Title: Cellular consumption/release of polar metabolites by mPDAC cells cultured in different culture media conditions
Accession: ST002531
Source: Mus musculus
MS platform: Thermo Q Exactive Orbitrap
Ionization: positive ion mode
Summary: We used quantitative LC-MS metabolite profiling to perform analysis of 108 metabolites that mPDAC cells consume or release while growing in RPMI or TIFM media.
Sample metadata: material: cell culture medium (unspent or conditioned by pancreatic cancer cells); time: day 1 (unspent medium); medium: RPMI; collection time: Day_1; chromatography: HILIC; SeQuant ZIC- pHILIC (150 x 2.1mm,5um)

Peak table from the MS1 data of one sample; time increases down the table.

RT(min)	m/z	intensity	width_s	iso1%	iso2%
9.29	129.104	1.3e5	9	-	-
9.29	128.071	1.1e5	13	-	-
9.29	196.081	6.5e4	7	-	-
9.29	138.080	6.3e4	7	-	-
9.31	278.124	5.9e5	20	-	-
9.31	116.071	5.8e5	9	-	-
9.31	123.076	2.5e5	9	-	-
9.31	259.141	2.4e5	15	-	-
9.31	358.198	1.8e5	11	-	-
9.31	310.171	1.3e5	8	-	-
9.31	384.008	1.2e5	12	-	-
9.31	84.045	9.3e4	9	-	-
9.33	315.159	2.3e5	18	-	-
9.33	307.114	1.8e5	13	-	-
9.33	156.104	1.5e5	5	-	-
9.33	487.183	1.5e5	5	-	-
9.33	103.087	1.3e5	6	-	-
9.33	209.073	1.2e5	9	-	-
9.33	404.104	1.2e5	13	-	-
9.33	295.114	1.2e5	9	-	-
9.33	156.035	1.2e5	5	-	-
9.33	336.327	9.1e4	12	-	-
9.35	162.089	4.1e5	9	-	-
9.35	191.111	3.5e5	28	-	-
9.35	247.141	3.4e5	15	-	-
9.35	212.106	2.6e5	20	-	-
9.35	136.043	2.6e5	31	-	-
9.35	308.115	2.1e5	11	-	-
9.35	77.070	2.0e5	11	-	-
9.35	234.055	1.5e5	5	-	-
9.35	113.241	1.3e5	7	-	-
9.35	93.045	1.2e5	6	-	-
9.35	92.482	1.2e5	8	-	-
9.35	168.069	1.2e5	8	-	-
9.37	162.104	5.9e5	13	-	-
9.37	488.179	4.0e5	11	-	-
9.37	121.063	2.8e5	12	-	-
9.37	200.041	2.0e5	9	-	-
9.37	112.087	1.8e5	27	-	-
9.37	139.018	1.8e5	16	-	-
